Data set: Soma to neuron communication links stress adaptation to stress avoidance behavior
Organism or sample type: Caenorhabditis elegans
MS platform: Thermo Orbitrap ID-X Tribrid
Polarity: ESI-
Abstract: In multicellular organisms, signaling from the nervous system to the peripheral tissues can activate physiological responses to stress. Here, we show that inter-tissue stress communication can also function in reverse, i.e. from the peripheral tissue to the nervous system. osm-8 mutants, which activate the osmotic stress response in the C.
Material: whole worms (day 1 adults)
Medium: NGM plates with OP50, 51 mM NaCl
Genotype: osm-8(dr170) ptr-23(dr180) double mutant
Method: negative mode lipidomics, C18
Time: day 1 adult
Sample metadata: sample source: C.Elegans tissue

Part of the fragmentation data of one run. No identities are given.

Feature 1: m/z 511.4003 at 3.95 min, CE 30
495.1376|1.00
427.0774|0.40
496.1409|0.22
59.0138|0.18
293.0681|0.09
295.0656|0.09
426.0775|0.08
156.9724|0.08
290.2831|0.08
58.0587|0.07

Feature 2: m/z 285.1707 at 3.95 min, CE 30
59.0140|1.00
285.1739|0.63
144.8893|0.38

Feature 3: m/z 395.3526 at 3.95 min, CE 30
111.8485|1.00
193.8163|0.96
57.0347|0.84
388.2824|0.80

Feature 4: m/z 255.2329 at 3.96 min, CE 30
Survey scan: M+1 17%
255.2328|1.00
255.1998|0.04
255.1617|0.01
255.3038|0.01
255.2865|0.01

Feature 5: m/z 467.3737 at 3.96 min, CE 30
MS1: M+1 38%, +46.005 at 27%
467.3770|1.00
303.2336|0.22
59.0141|0.15
87.0087|0.12
407.2670|0.10
335.6779|0.09

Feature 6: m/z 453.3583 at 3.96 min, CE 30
453.3553|1.00
52.9463|0.58
59.0138|0.55
299.8524|0.52
365.3944|0.48

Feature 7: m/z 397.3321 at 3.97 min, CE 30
397.3353|1.00
250.0254|0.35
379.3221|0.26
148.1221|0.23
109.0494|0.23

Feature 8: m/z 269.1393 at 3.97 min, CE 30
74.9938|1.00

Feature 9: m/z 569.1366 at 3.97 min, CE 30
569.1391|1.00
353.0363|0.44
421.0995|0.14
139.0752|0.09
353.3553|0.08
101.1386|0.07
127.8577|0.07
370.6823|0.07

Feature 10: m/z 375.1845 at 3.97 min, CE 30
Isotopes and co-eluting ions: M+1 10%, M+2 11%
360.1551|1.00
292.0925|0.73
291.0905|0.24
359.1549|0.07
59.0139|0.03

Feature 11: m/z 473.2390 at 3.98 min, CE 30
59.0138|1.00
163.4237|0.23
98.0192|0.22

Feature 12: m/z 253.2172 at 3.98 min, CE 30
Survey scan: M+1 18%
253.2173|1.00
209.1548|0.02

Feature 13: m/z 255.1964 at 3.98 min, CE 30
255.2328|1.00
255.2004|0.04
255.1628|0.01

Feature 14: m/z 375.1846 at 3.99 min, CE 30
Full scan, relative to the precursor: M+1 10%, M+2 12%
360.1549|1.00
292.0919|0.64
291.0905|0.19
359.1548|0.07
360.2126|0.03
360.0964|0.03

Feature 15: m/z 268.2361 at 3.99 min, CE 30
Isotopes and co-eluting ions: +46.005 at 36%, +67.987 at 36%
268.2363|1.00
97.0883|0.26
253.2792|0.21
73.0296|0.20

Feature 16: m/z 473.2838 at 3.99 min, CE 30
473.2822|1.00
59.0139|0.29
87.0087|0.08
186.8828|0.07

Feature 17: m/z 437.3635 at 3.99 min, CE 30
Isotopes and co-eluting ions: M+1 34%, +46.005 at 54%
437.3667|1.00
419.1218|0.15
93.5470|0.15
176.5702|0.14

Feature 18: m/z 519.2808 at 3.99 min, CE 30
59.0138|1.00
57.0343|0.62
93.9277|0.51
156.8239|0.51
60.0781|0.50

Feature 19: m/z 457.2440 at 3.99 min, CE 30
59.0138|1.00
397.1691|0.67
291.0915|0.56
428.6533|0.47
275.2918|0.44
121.0152|0.43

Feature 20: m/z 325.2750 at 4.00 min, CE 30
325.2788|1.00
59.0139|0.22
148.8880|0.21

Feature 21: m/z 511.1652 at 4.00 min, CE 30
495.1393|1.00
59.0139|0.78
427.0779|0.61
451.3708|0.40
441.3410|0.33
121.8787|0.30
136.9913|0.29
191.8868|0.26

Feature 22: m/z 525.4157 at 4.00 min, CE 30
353.0374|1.00
59.0139|0.72
473.5053|0.69
455.8747|0.66
507.0721|0.64
181.9517|0.58

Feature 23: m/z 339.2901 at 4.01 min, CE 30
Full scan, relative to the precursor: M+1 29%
339.2909|1.00
287.6969|0.03

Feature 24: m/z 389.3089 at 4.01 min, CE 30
59.0138|1.00
87.0089|0.11
112.9871|0.06
125.8683|0.05

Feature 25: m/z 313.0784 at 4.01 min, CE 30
91.0219|1.00
59.0138|0.23
87.0088|0.06

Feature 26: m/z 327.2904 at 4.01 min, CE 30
59.0138|1.00
327.2936|0.55
309.2452|0.27
87.0085|0.23
180.9153|0.19

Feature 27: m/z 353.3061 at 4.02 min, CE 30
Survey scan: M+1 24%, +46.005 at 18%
353.3101|1.00
253.3951|0.18
177.6501|0.18
73.8529|0.17
90.7352|0.15
56.0350|0.14

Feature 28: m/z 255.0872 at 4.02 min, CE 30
255.2327|1.00
254.2205|0.06
255.2000|0.04
255.1624|0.01

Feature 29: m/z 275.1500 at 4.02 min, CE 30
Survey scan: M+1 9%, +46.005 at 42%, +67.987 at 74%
275.1483|1.00
59.0139|0.88
143.0704|0.62
99.0451|0.53
262.9827|0.50
87.0087|0.50
67.8800|0.49
97.0654|0.45

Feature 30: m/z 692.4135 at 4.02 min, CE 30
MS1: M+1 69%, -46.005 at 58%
115.0402|1.00
295.2642|0.42

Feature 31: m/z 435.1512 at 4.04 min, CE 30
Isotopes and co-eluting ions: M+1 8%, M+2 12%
435.1513|1.00
255.2333|0.12
59.0138|0.10
419.1195|0.09
409.1168|0.05
113.0756|0.05

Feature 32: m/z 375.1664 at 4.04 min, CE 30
359.1535|1.00
291.0911|0.81
59.0138|0.04

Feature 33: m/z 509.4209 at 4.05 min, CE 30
509.4221|1.00
493.1382|0.20
425.0743|0.10
491.4115|0.09
284.2646|0.08

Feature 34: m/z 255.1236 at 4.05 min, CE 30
255.2328|1.00
255.2013|0.04
254.2206|0.01
255.1617|0.01
255.3037|0.01

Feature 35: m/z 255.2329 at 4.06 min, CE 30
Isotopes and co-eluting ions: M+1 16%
255.2328|1.00
255.2001|0.04
255.3031|0.01
255.1615|0.01
255.2874|0.01

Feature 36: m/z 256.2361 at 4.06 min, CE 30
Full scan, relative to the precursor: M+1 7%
256.2363|1.00
87.0087|0.01

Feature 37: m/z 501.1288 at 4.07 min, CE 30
425.0769|1.00
59.0140|0.81
441.1049|0.36
394.7755|0.30
487.5368|0.30
213.1536|0.29
58.9221|0.28
383.6660|0.25
146.0071|0.23

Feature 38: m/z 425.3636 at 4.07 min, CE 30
59.0139|1.00
286.0754|0.89
256.7216|0.79

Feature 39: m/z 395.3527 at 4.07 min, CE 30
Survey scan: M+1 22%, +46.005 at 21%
110.8473|1.00
160.0130|0.97
278.9734|0.90
59.0135|0.86

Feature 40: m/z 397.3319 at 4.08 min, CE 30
397.3266|1.00
258.8015|0.24
365.8917|0.24
83.6295|0.19

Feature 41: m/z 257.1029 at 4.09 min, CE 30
257.1057|1.00
153.0921|0.96

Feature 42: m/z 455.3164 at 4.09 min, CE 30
455.3176|1.00
437.3640|0.62
59.0140|0.45
421.3687|0.29
411.3279|0.21
101.0611|0.20
178.1655|0.17
113.0611|0.17
61.0397|0.17
177.8331|0.16

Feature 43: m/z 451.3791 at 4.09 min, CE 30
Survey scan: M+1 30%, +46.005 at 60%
451.3822|1.00
61.9882|0.10
342.6860|0.09

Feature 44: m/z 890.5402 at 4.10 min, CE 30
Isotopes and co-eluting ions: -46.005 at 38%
267.2347|1.00
169.5916|0.72
124.0518|0.56
112.3386|0.55

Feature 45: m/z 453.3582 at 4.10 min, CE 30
59.0139|1.00
51.5115|0.64
51.3366|0.61
103.2613|0.56
360.6771|0.55
55.2345|0.54

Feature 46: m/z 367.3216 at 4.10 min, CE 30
59.0139|1.00
323.2604|0.96
96.1352|0.71

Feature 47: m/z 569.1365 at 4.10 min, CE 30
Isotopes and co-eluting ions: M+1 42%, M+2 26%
569.1387|1.00
353.0381|0.49
421.1030|0.11
153.0562|0.11
565.7868|0.08
208.0914|0.07
134.1126|0.07
355.8486|0.07

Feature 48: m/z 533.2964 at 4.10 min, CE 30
157.0518|1.00
251.6902|0.80
112.9859|0.72
213.2274|0.72
243.5757|0.69

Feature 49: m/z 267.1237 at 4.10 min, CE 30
168.9818|1.00

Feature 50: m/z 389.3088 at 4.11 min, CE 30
59.0138|1.00
265.2736|0.04
56.3119|0.04

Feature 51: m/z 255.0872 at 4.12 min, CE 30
255.2329|1.00
255.2012|0.04
255.3037|0.01
255.1628|0.01
254.2201|0.01

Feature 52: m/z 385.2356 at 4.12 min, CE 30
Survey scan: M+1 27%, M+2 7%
304.2365|1.00
59.0139|0.50
355.8334|0.41
139.1072|0.35

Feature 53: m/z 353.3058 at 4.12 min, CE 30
353.3102|1.00
253.9814|0.16
307.2071|0.16
185.1270|0.13

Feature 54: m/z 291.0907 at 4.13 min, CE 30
291.0891|1.00
61.9886|0.74
59.0138|0.53
70.0272|0.45
218.9308|0.42
64.0574|0.42

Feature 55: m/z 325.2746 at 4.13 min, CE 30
325.2793|1.00
189.1240|0.21
64.0781|0.20
263.9736|0.20
301.2583|0.20
67.8870|0.19

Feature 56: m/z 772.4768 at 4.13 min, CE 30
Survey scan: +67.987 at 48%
357.8017|1.00
110.9454|0.94

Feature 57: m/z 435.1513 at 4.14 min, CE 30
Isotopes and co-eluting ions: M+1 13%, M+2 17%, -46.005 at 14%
435.1521|1.00
255.2345|0.18
59.0139|0.11
57.0346|0.08
169.1325|0.07

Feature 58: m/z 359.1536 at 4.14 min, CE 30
59.0138|1.00
359.1546|0.67
87.0090|0.19
97.0650|0.12

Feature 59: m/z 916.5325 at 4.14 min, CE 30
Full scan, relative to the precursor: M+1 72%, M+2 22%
301.2175|1.00
257.2278|0.27
168.0435|0.17
267.2339|0.17
315.1966|0.11
295.2657|0.10
842.5257|0.09
147.1156|0.08
185.0551|0.07
271.2084|0.07
152.9959|0.07
133.1029|0.07
163.9769|0.06

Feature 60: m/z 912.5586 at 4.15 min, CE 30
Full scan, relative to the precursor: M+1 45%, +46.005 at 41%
281.2489|1.00
838.5212|0.66
303.2312|0.26
219.7444|0.20

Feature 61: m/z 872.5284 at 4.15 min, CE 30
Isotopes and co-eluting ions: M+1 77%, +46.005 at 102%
798.5013|1.00
279.2337|0.92
281.2498|0.91
241.2189|0.67
497.0138|0.50
442.1920|0.43
404.2648|0.42
805.0404|0.42
128.8497|0.41

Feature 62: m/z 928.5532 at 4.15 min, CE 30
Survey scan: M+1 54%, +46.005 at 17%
281.2483|1.00
152.9954|0.21
509.4225|0.12
197.9586|0.12
494.1909|0.11
854.5106|0.11
382.1838|0.11

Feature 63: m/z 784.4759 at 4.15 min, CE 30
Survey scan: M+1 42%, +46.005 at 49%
281.2486|1.00
277.7352|0.69
137.1436|0.69
163.8694|0.66
273.9196|0.63
